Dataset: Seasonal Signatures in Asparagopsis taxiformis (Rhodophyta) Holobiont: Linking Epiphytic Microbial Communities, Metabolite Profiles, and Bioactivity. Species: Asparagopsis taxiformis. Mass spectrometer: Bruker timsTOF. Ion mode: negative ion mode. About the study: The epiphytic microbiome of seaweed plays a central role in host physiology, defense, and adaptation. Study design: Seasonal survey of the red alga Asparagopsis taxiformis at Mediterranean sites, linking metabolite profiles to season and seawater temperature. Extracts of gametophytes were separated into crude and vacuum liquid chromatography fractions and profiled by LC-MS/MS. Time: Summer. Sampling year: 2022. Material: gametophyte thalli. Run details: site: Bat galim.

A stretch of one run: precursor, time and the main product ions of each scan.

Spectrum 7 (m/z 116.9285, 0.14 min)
strong (>30%): 116.9292

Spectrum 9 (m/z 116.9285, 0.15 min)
strong (>30%): 116.9274

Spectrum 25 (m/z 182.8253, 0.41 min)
strong (>30%): 182.8241
medium (5-30%): 103.0410

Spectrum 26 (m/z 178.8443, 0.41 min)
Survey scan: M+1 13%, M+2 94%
strong (>30%): 178.8430

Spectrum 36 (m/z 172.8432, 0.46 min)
strong (>30%): 128.8933 172.8430

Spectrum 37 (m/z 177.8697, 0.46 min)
strong (>30%): 160.8435 160.8576 177.8691

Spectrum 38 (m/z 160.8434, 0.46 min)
strong (>30%): 160.8421

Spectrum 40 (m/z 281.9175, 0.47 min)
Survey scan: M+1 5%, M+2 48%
strong (>30%): 128.8931 174.8396

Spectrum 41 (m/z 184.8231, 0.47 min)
strong (>30%): 184.8246

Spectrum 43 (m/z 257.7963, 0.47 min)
strong (>30%): 102.9188 104.9163

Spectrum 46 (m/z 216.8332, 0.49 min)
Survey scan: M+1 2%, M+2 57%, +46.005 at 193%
strong (>30%): 172.8432
medium (5-30%): 174.8412

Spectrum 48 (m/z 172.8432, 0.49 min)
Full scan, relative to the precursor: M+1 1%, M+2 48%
strong (>30%): 128.8932 172.8429
medium (5-30%): 119.0768
weak (<5%): 129.1077 130.9581

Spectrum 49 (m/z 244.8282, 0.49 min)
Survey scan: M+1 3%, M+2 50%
strong (>30%): 172.8420
medium (5-30%): 174.8413

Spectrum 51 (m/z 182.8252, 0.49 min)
strong (>30%): 182.8246

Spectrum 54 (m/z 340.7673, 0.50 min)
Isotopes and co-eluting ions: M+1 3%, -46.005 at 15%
strong (>30%): 113.0606 136.9255 172.8451 174.8415 180.8292 218.8326 260.8414

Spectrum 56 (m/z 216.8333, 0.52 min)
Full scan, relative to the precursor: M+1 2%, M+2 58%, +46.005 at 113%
strong (>30%): 172.8432
medium (5-30%): 174.8413

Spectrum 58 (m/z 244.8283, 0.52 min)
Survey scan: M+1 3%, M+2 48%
strong (>30%): 172.8436
medium (5-30%): 174.8424

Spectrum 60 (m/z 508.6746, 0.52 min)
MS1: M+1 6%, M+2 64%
strong (>30%): 172.8427 242.8302 244.8287 245.8279 246.8229 262.8380

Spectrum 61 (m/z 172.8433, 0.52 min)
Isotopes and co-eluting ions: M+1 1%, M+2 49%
strong (>30%): 128.8935 172.8428
medium (5-30%): 129.7410

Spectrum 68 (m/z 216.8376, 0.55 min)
strong (>30%): 172.8433
medium (5-30%): 174.8411

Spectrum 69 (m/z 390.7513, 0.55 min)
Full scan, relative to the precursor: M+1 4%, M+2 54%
strong (>30%): 126.9053

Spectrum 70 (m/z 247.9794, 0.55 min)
strong (>30%): 174.8419

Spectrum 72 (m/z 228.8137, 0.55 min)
strong (>30%): 126.9056
medium (5-30%): 226.8291 228.8138

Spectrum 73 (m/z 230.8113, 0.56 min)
strong (>30%): 126.9052 230.8118

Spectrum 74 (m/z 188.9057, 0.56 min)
strong (>30%): 126.9052

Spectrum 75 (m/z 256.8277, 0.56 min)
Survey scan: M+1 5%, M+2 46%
strong (>30%): 102.9192

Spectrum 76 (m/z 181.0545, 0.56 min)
strong (>30%): 180.8294 180.8430

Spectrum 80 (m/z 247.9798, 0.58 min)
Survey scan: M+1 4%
strong (>30%): 126.9046 174.8445

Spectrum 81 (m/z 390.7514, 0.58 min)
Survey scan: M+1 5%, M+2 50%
strong (>30%): 126.9051

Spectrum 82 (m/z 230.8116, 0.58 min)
strong (>30%): 126.9052
medium (5-30%): 230.8118
